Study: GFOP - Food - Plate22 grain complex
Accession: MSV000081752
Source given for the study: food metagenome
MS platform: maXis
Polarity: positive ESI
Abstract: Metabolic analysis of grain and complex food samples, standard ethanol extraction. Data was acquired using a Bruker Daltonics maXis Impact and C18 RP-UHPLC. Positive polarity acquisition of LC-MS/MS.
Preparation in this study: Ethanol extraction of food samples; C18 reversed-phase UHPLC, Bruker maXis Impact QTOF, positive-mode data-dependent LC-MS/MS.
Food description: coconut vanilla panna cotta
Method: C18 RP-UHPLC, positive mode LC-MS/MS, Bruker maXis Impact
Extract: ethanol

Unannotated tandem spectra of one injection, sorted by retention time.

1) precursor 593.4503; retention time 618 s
127.1139: 395
135.1192: 246
153.1304: 212
183.1767: 141
211.1349: 685
371.2847: 336
383.3230: 1055
384.3261: 305
393.2703: 865
394.2729: 200
405.3049: 642
406.3061: 139
427.3495: 693
428.3576: 236
449.3316: 1206
450.3363: 388
591.4319: 485
593.4490: 9999

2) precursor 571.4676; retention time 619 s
109.1039: 942
127.1151: 2536
135.1207: 1748
153.1303: 1737
183.1783: 2385
201.1521: 1514
227.1695: 1555
257.2158: 1578
353.2755: 5048
354.2781: 1290
355.2874: 488
371.2846: 800
383.3232: 9999
384.3261: 2815
409.3394: 6420
410.3435: 1826
427.3496: 1887
428.3557: 561

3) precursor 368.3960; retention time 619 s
88.0790: 197
102.0893: 146
144.1421: 2361
145.1438: 431
172.1734: 170
242.2939: 151
256.2691: 374
366.3787: 146
368.3966: 9999

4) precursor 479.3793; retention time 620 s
441.3906: 151
479.3792: 9999

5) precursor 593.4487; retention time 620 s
127.1143: 573
135.1214: 321
153.1322: 250
183.1803: 363
209.1192: 386
211.1353: 482
356.2927: 262
371.2816: 900
383.3224: 1097
384.3269: 294
393.2651: 701
405.3036: 490
427.3520: 779
449.3354: 1218
450.3270: 258
591.4344: 2481
593.4501: 9999

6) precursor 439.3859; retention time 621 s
71.0885: 796
81.0721: 1659
83.0878: 834
85.1039: 1560
95.0880: 4863
96.0915: 570
97.1044: 473
99.1201: 209
109.1036: 3942
110.1078: 325
113.1356: 190
123.1191: 1463
155.1476: 653
165.1682: 641
183.1774: 5771
184.1833: 715
211.2091: 215
439.3855: 9999

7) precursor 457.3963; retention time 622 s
85.1010: 790
96.0906: 615
109.1035: 1405
183.1772: 1867
201.1878: 730
229.1817: 730
257.2163: 9999
258.2179: 2456
285.2471: 676
313.2752: 599
439.3843: 3142
440.3899: 724

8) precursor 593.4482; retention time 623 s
135.1206: 218
183.1767: 350
209.1154: 356
211.1336: 574
237.1499: 224
383.3222: 1174
384.3244: 408
391.2526: 365
393.2672: 651
394.2687: 319
405.3010: 705
409.3353: 207
427.3495: 537
447.3108: 313
449.3297: 1316
450.3356: 435
591.4330: 2563
593.4485: 9999

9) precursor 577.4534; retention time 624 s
109.1036: 162
118.0884: 287
183.1771: 162
257.2151: 695
258.2202: 191
282.2847: 229
308.2951: 172
321.2443: 1091
322.2477: 371
377.2865: 191
411.3420: 233
575.4453: 201
577.4529: 9999

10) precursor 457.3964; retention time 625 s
81.0721: 171
85.1026: 180
95.0879: 465
109.1033: 593
123.1200: 230
155.1400: 139
183.1773: 1546
201.1530: 142
201.1878: 668
219.1998: 239
229.1849: 426
257.2151: 9999
258.2190: 2085
259.2219: 195
285.2496: 571
313.2784: 148
439.3844: 972
440.3922: 335

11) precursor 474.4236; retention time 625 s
95.0883: 418
183.1786: 1693
184.1828: 377
201.1523: 402
201.1924: 309
229.1841: 576
251.0487: 779
257.1518: 329
257.2154: 9999
258.2187: 1482
285.2461: 467
307.1170: 1705
308.1112: 349
314.2878: 312
363.1811: 1153
439.3847: 1843
440.3927: 727

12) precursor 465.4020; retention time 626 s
81.0725: 2739
83.0893: 1687
95.0904: 1511
107.0876: 2004
109.1048: 3471
121.1036: 1391
127.1140: 4162
135.1190: 2497
149.1350: 1401
242.2878: 1150
265.2573: 1927
463.3126: 2125
465.4016: 9999

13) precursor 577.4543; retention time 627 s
109.1055: 323
251.0538: 690
257.2168: 869
282.2815: 566
299.3132: 359
307.1127: 1012
321.2454: 1897
322.2473: 538
324.2961: 586
363.1765: 3088
364.1892: 614
377.2675: 606
411.3590: 303
419.2385: 1459
475.3087: 729
563.5540: 395
577.4557: 9999

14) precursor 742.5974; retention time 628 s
184.0775: 288
233.2318: 398
234.2283: 415
245.2311: 442
250.2574: 1094
262.2579: 9999
263.2620: 2168
280.2687: 1553
281.2724: 314
300.2959: 482
532.5174: 693
544.5187: 2517
545.5236: 983
546.5345: 515
562.5306: 1786
563.5331: 794
724.5854: 648
725.5874: 490

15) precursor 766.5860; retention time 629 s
125.0019: 225
184.0770: 9999
185.0798: 484
186.0808: 131
262.2595: 365
588.5454: 102
623.5535: 376
624.5612: 215
625.5256: 215
626.5361: 102
627.5515: 267
763.5316: 162
764.5779: 2593
766.5885: 936

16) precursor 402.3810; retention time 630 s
105.0730: 353
107.0897: 173
119.0907: 278
132.0836: 1828
133.0850: 469
135.0808: 176
150.0946: 9999
151.0978: 1149
152.1004: 242
402.3812: 9667

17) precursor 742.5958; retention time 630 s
149.0467: 1108
167.0585: 1269
225.0473: 1240
239.0995: 1501
250.2587: 1037
262.2580: 9999
263.2606: 1816
280.2667: 1617
281.0551: 853
299.0673: 3567
300.0665: 911
355.0755: 1037
359.0352: 2575
362.2853: 812
415.0453: 1093
544.5185: 2417
545.5190: 741
562.5305: 1998

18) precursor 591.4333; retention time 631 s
95.0902: 737
181.0841: 601
201.1488: 629
209.1197: 1473
211.1369: 578
257.2202: 555
363.1748: 1445
383.3228: 1229
391.2568: 770
392.2550: 544
393.2656: 572
397.3043: 521
411.3568: 1077
419.2820: 856
421.2930: 561
433.3365: 810
447.3200: 799
591.4330: 9999

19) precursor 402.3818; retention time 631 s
105.0735: 727
107.0871: 534
117.0595: 356
119.0871: 298
132.0853: 2275
133.0786: 329
150.0943: 8339
151.0968: 971
402.3806: 9999

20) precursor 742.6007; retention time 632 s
184.0761: 1091
234.2276: 558
245.2302: 713
250.2606: 937
262.2581: 9999
263.2625: 2107
280.2701: 1158
281.2703: 555
299.0640: 836
300.2936: 902
361.2784: 947
532.5256: 609
544.5195: 2372
545.5226: 928
546.5302: 788
562.5285: 1712
563.5345: 975
724.5906: 609

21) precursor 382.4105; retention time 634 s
158.1567: 1153
270.2828: 535
310.3167: 1075
328.3249: 2756
329.3289: 660
382.4106: 9999

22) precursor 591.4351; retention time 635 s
124.1218: 302
209.1194: 1240
237.1477: 583
257.2156: 796
265.1801: 536
310.3163: 373
313.2784: 2502
314.2790: 316
327.2555: 430
337.2782: 1883
383.3271: 554
397.2998: 409
411.3531: 774
419.2855: 547
447.3172: 458
575.5090: 796
589.4532: 384
591.4335: 9999

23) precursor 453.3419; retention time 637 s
187.0397: 9999
188.0416: 1368
254.2561: 514
310.3162: 622
453.3417: 1279

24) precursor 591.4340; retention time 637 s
183.1747: 677
209.1168: 3989
210.1208: 525
237.1474: 834
313.2775: 2352
337.2835: 1058
383.3251: 1701
391.2566: 1472
393.2698: 637
405.3060: 874
419.2916: 539
447.3133: 1472
575.5186: 585
589.4174: 920
591.4328: 9999

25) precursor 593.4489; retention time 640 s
141.0951: 959
155.0703: 908
155.1466: 467
181.0869: 2527
183.1791: 903
257.2162: 2573
310.3203: 477
391.2555: 1235
392.2531: 607
393.2673: 2075
397.3028: 1296
411.3523: 996
419.2794: 903
433.3360: 674
439.3825: 1359
461.3676: 1105
591.4374: 9999
593.4470: 9184

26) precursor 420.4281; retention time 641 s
84.0469: 648
100.0786: 468
107.0883: 807
109.1033: 918
112.0774: 604
135.1196: 721
168.1418: 611
334.3530: 900
336.3324: 3532
337.3351: 798
348.3694: 537
352.3619: 1066
353.3670: 510
362.3837: 893
364.3641: 2336
365.3689: 652
388.4003: 499
420.4279: 9999

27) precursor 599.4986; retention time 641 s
109.1038: 1178
127.1141: 2329
155.1467: 943
163.1516: 2286
181.1624: 778
183.1797: 1914
255.1988: 943
257.2142: 1117
381.3082: 9999
382.3096: 3672
383.3239: 7763
384.3221: 1673
399.3169: 1593
409.3383: 1797
410.3410: 740
411.3572: 2851
437.3724: 7128
438.3730: 2451

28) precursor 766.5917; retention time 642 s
86.0996: 124
104.1099: 170
125.0020: 149
184.0768: 9999
185.0785: 624
267.2747: 122
330.2849: 115
341.3142: 370
342.3195: 175
361.2822: 120
623.5494: 301
627.5452: 1826
628.5511: 759
763.5348: 225
766.5914: 1003

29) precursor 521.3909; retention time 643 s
85.1030: 183
109.1033: 220
127.1147: 2455
128.1177: 256
155.1465: 1329
270.3232: 309
299.2242: 241
327.2606: 2076
328.2630: 443
349.2418: 620
350.2466: 269
355.2914: 4260
356.2948: 1400
357.2920: 239
377.2733: 2052
378.2753: 460
383.3185: 220
521.3892: 9999

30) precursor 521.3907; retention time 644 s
99.0833: 330
109.1048: 354
127.1152: 1463
155.1454: 456
183.1789: 568
299.2274: 1568
300.2315: 416
321.2099: 743
327.2594: 1214
349.2397: 389
355.2909: 3100
356.2946: 965
377.2718: 1111
378.2774: 260
383.3224: 1911
384.3259: 501
405.3030: 571
521.3915: 9999

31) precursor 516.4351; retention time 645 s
95.0894: 532
99.0826: 2228
109.1025: 666
127.1142: 3977
155.1466: 762
183.1777: 1610
299.2261: 8739
300.2294: 1308
321.2074: 843
327.2576: 1509
328.2603: 465
355.2915: 9999
356.2949: 1767
357.2967: 398
377.2752: 1121
383.3240: 8866
384.3249: 1878
405.3044: 1854

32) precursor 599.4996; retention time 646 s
95.0887: 1164
135.1191: 2031
153.1301: 1683
155.1469: 2296
183.1779: 2441
227.1691: 1992
229.1840: 2191
257.2155: 1588
381.3057: 4975
382.3089: 1531
383.3208: 1771
399.3187: 1095
409.3378: 5732
410.3418: 1765
411.3548: 9999
412.3566: 2514
427.3490: 2290
437.3705: 1542

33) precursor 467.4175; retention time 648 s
71.0892: 256
81.0725: 617
83.0880: 239
85.1034: 929
95.0888: 1753
97.1025: 436
109.1034: 2186
110.1067: 293
111.1183: 287
123.1184: 809
137.1338: 363
165.1674: 436
183.1774: 2419
184.1786: 429
211.2098: 1693
242.2882: 258
313.2775: 790
467.4173: 9999

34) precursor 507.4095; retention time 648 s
306.2849: 598
507.4112: 9999

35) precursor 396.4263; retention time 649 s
88.0783: 80
102.0948: 104
144.1418: 104
172.1722: 1160
173.1775: 92
200.2045: 445
228.2341: 195
229.2370: 71
256.2678: 240
284.2969: 353
285.3020: 103
298.3146: 62
312.3294: 62
396.4262: 9999

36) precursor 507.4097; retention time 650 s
507.3443: 1108
507.4096: 9999

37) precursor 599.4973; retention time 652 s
95.0881: 641
97.1030: 745
109.1045: 835
123.1205: 551
125.0985: 1719
143.1093: 517
183.1777: 3791
199.1367: 1600
257.2152: 5478
258.2179: 1114
381.3066: 8402
382.3091: 2347
383.3145: 545
399.3181: 2744
400.3187: 820
411.3546: 909
439.3859: 9999
440.3893: 2712

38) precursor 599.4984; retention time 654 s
85.1046: 562
95.0881: 1028
97.1033: 1045
109.1030: 1128
125.0988: 2173
143.1089: 529
183.1778: 4453
184.1805: 690
199.1359: 2101
257.2157: 6938
258.2186: 997
381.3069: 9325
382.3097: 2381
399.3176: 2673
400.3196: 690
439.3863: 9999
440.3885: 3293
441.3922: 526

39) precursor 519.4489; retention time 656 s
95.0872: 2573
109.1070: 3354
183.1799: 1730
263.2448: 3564
264.2441: 1625
270.3244: 1814
517.3785: 3396
519.4489: 9999

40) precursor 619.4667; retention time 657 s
237.1495: 2149
257.2136: 685
331.9620: 1078
351.9647: 605
383.3214: 887
393.9776: 1767
413.9850: 1429
415.9812: 1388
419.2827: 605
421.2987: 838
439.3874: 867
455.9967: 1867
476.0017: 1864
477.9984: 3506
540.0152: 8251
541.0211: 650
558.0252: 3125
619.4656: 9999

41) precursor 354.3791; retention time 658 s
284.2938: 569
298.3134: 826
336.3742: 1118
354.3782: 9999

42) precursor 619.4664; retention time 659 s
237.1501: 1311
265.1823: 1001
289.9507: 597
331.9589: 748
351.9660: 929
393.9781: 1398
413.9869: 1521
415.9803: 1528
419.2839: 691
439.3866: 847
455.9958: 1753
475.3457: 556
476.0033: 1726
477.9975: 3181
540.0165: 7763
541.0190: 710
558.0272: 2798
619.4653: 9999

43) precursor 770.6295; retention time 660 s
184.0766: 1808
245.2310: 455
250.2569: 1129
262.2581: 9999
263.2591: 1554
280.2686: 1238
328.3297: 375
341.3103: 785
560.5494: 903
572.5508: 2568
573.5524: 1194
574.5647: 641
590.5619: 2350
591.5661: 695
627.5472: 2333
628.5515: 1352
752.6151: 1083
753.6230: 680

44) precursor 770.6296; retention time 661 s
184.0771: 1593
233.2292: 365
250.2576: 913
262.2583: 9999
263.2608: 2043
280.2687: 1579
283.2708: 560
328.3282: 485
341.3111: 589
560.5496: 617
572.5505: 2484
573.5573: 956
574.5622: 591
590.5610: 1715
591.5653: 848
627.5456: 1504
628.5472: 831
752.6140: 710

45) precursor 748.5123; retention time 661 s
184.0735: 450
262.2585: 838
283.2679: 1927
284.2766: 483
359.2585: 559
361.2787: 384
611.5516: 1652
748.5074: 9999

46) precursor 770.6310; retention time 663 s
184.0774: 4371
250.2598: 898
262.2585: 9999
263.2613: 2037
280.2679: 1233
283.2681: 1948
328.3289: 943
341.3109: 1973
385.2796: 659
560.5528: 801
572.5523: 3943
573.5558: 1678
590.5634: 1963
591.5646: 927
627.5483: 5676
628.5483: 3177
629.5482: 691
767.5789: 730

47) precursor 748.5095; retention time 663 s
283.2680: 1905
284.2719: 422
359.2638: 451
611.5510: 1074
612.5527: 359
620.3845: 238
745.4914: 247
748.5077: 9999

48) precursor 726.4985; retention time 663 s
283.2681: 1319
559.4487: 290
685.4504: 618
726.4971: 9999

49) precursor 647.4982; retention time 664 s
237.1496: 465
264.2660: 372
265.1788: 731
321.2447: 685
383.3199: 765
411.3555: 588
447.3311: 338
465.4026: 385
477.3565: 448
495.2750: 541
503.3790: 1057
504.3802: 334
505.3916: 770
645.4874: 1467
647.4980: 9999

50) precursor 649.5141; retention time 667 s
155.1467: 254
237.1532: 700
239.1659: 349
264.2722: 403
265.1838: 428
383.3222: 235
411.3550: 479
427.3488: 225
433.3381: 386
447.3201: 384
449.3335: 421
477.3631: 295
483.4172: 211
503.3790: 477
505.3923: 285
647.4986: 6772
647.7550: 246
649.5133: 9999

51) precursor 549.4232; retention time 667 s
95.0904: 175
109.1032: 137
127.1145: 1074
128.1156: 122
155.1463: 420
183.1765: 364
327.2588: 1378
328.2628: 222
349.2432: 693
355.2930: 851
356.2948: 205
377.2754: 306
383.3244: 2680
384.3305: 845
385.3294: 178
405.3048: 1313
406.3123: 293
549.4235: 9999

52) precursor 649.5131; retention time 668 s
237.1485: 368
239.1688: 449
264.2745: 518
265.1828: 477
321.2532: 307
383.3240: 409
411.3530: 437
421.3079: 460
439.3785: 236
447.3158: 541
448.3214: 277
449.3392: 428
475.3445: 420
477.3561: 370
503.3780: 558
505.3918: 392
647.5001: 5698
649.5148: 9999

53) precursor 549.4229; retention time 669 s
95.0883: 152
109.1047: 229
127.1142: 1318
155.1458: 316
183.1785: 504
327.2599: 1466
328.2639: 291
349.2407: 562
350.2462: 158
355.2908: 807
356.2926: 253
377.2718: 416
383.3233: 3217
384.3259: 903
405.3053: 1340
406.3074: 351
411.3567: 117
549.4225: 9999

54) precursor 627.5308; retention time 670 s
101.0737: 1279
109.1041: 1584
127.1135: 1220
155.1475: 1810
183.1773: 2658
257.2159: 2646
381.3044: 1916
383.3246: 1631
409.3386: 9999
410.3414: 4011
411.3552: 9623
427.3493: 1936
437.3679: 4621
438.3729: 1584
439.3846: 4343
440.3910: 1492
465.4018: 1770
624.0445: 4475

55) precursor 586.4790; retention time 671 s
99.0826: 537
109.1048: 614
127.1145: 3535
155.1473: 1321
183.1774: 1889
327.2591: 7026
328.2622: 1776
355.2927: 3742
356.2930: 720
383.3236: 9999
384.3262: 2815
411.3553: 3044
412.3571: 1056
418.2577: 854
474.3221: 2099
530.3884: 895
531.3934: 433
549.4229: 403

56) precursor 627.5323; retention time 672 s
95.0894: 553
107.0871: 318
109.1036: 352
123.1195: 340
135.1196: 1617
153.1310: 1095
183.1784: 2800
184.1814: 517
227.1685: 1379
257.2158: 2680
258.2228: 562
409.3398: 9999
410.3437: 3186
411.3512: 757
427.3502: 2817
428.3564: 713
439.3864: 6952
440.3916: 2479

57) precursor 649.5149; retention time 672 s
124.0924: 139
153.1311: 124
183.1783: 359
209.1189: 265
211.1351: 679
427.3510: 785
428.3519: 177
439.3903: 680
440.3883: 275
441.4000: 110
447.3158: 397
449.3319: 1870
450.3356: 353
461.3674: 388
462.3741: 175
608.4291: 160
647.4989: 2168
649.5140: 9999

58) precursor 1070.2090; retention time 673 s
133.0897: 355
177.1127: 227
283.2683: 4191
284.2725: 612
481.2677: 155
675.4800: 190
981.6562: 330
982.1518: 760
982.6564: 873
983.1604: 433
1004.1722: 253
1025.6726: 161
1026.1816: 198
1026.6691: 155
1047.7141: 140
1067.7407: 221
1068.2198: 316
1070.2073: 9999

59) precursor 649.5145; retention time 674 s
135.1199: 183
153.1309: 150
183.1791: 324
209.1183: 376
211.1348: 529
237.1501: 150
411.3560: 171
427.3497: 892
428.3542: 260
439.3876: 914
440.3917: 233
447.3190: 471
449.3332: 1948
450.3365: 543
461.3685: 552
477.3621: 145
647.4977: 2062
649.5140: 9999

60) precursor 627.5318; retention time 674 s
95.0883: 716
109.1051: 754
135.1200: 970
153.1317: 1125
183.1785: 2595
227.1688: 1196
257.2163: 2531
258.2199: 424
409.3399: 9999
410.3432: 2668
411.3542: 1334
427.3517: 2173
428.3558: 724
437.3715: 644
439.3876: 6811
440.3921: 2158
441.3968: 525
624.0484: 446

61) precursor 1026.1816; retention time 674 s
89.0639: 110
133.0887: 274
283.2678: 3195
284.2724: 630
569.3234: 112
613.3532: 134
675.4826: 105
938.1229: 210
938.6310: 327
939.1302: 140
939.6397: 109
959.6362: 130
981.6586: 127
982.1607: 134
1023.2006: 189
1023.6976: 331
1024.2000: 147
1026.1809: 9999

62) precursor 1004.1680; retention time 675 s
89.0618: 87
133.0874: 169
177.1185: 83
283.2684: 3175
284.2720: 814
285.2729: 85
349.1868: 88
437.2405: 91
481.2699: 128
525.2962: 82
569.3264: 111
915.6113: 101
916.1160: 179
916.6165: 156
1001.1830: 156
1001.6837: 149
1002.1884: 206
1004.1676: 9999

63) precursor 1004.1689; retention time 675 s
89.0636: 87
133.0901: 239
177.1163: 101
283.2686: 3302
284.2718: 675
285.2762: 72
525.2959: 130
569.3256: 160
916.1179: 191
916.6213: 214
917.1133: 133
959.6447: 79
960.1349: 174
960.6409: 97
1001.1904: 173
1001.6909: 265
1002.1926: 180
1004.1683: 9999

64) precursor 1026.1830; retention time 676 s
133.0876: 193
283.2693: 2959
284.2742: 592
525.2924: 119
569.3268: 109
613.3542: 118
937.6246: 125
938.1353: 450
938.6255: 348
939.1307: 132
959.6436: 121
981.6486: 163
982.1546: 233
982.6537: 155
1023.1956: 170
1023.6978: 259
1024.2052: 177
1026.1813: 9999

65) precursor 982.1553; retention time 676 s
133.0884: 195
177.1165: 74
283.2691: 3112
284.2727: 642
285.2736: 74
349.1912: 74
481.2727: 88
525.2974: 71
587.4283: 81
894.1026: 136
894.6035: 139
895.1011: 71
937.6297: 97
938.1211: 127
979.1758: 137
979.6762: 234
980.1783: 123
982.1549: 9999

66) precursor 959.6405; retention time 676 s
133.0886: 243
177.1145: 74
239.2452: 74
283.2691: 2715
284.2730: 609
481.2699: 98
525.2968: 152
569.3290: 79
587.4241: 70
675.4742: 82
763.5324: 121
871.5923: 77
872.0908: 145
872.5859: 102
916.1135: 107
957.1707: 161
957.6620: 196
959.6391: 9999

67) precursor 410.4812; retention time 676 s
95.0888: 437
97.0659: 1071
109.0689: 2169
123.0832: 509
135.1200: 416
149.1342: 233
158.1936: 221
395.3726: 454
410.4818: 9999

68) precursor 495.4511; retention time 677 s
67.0572: 462
71.0884: 408
81.0715: 389
83.0905: 404
85.1037: 1368
95.0886: 2524
97.0997: 571
109.1037: 1452
123.1186: 1211
137.1339: 551
151.1530: 428
183.1783: 2279
184.1828: 664
211.2105: 1427
239.2415: 807
270.3237: 561
341.3139: 1550
495.4523: 9999

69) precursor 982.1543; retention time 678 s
133.0888: 162
177.1140: 66
283.2689: 2777
284.2725: 539
437.2472: 74
481.2713: 62
525.2986: 133
569.3254: 95
675.4756: 67
719.5084: 68
894.1032: 113
894.6018: 85
938.1255: 87
938.6309: 64
979.1730: 125
979.6778: 199
980.1791: 138
982.1542: 9999

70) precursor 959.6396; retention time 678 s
133.0891: 152
177.1149: 75
283.2685: 3039
284.2729: 593
285.2757: 78
437.2455: 89
481.2724: 123
525.2972: 95
569.3219: 59
631.4497: 76
675.4753: 59
763.5324: 60
872.0897: 63
872.5891: 68
915.6099: 54
957.1671: 104
957.6606: 193
959.6394: 9999

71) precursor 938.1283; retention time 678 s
89.0606: 62
133.0894: 153
177.1176: 99
283.2692: 2630
284.2734: 602
285.2764: 73
349.1913: 56
481.2750: 105
525.2946: 85
543.3985: 60
569.3290: 77
935.1525: 101
935.6511: 189
936.1542: 78
938.1276: 9999

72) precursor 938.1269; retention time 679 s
89.0613: 72
133.0887: 166
239.2427: 64
283.2690: 2757
284.2733: 487
285.2725: 94
349.1905: 73
437.2394: 61
481.2736: 62
525.3002: 100
543.3987: 61
569.3251: 77
893.5927: 58
894.0996: 61
935.1548: 80
935.6432: 176
936.1530: 93
938.1266: 9999

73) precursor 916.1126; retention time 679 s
133.0882: 148
177.1162: 75
239.2441: 88
283.2686: 2786
284.2724: 576
285.2744: 76
437.2455: 78
481.2708: 110
525.3004: 95
587.4222: 68
675.4785: 59
913.1283: 94
913.6294: 98
916.1132: 9999

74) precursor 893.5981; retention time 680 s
133.0889: 158
177.1149: 92
239.2396: 63
283.2692: 2759
284.2731: 597
349.1843: 63
393.2188: 75
437.2453: 89
481.2686: 60
525.2989: 76
631.4526: 54
719.5125: 57
891.1222: 91
891.6078: 109
893.5980: 9999
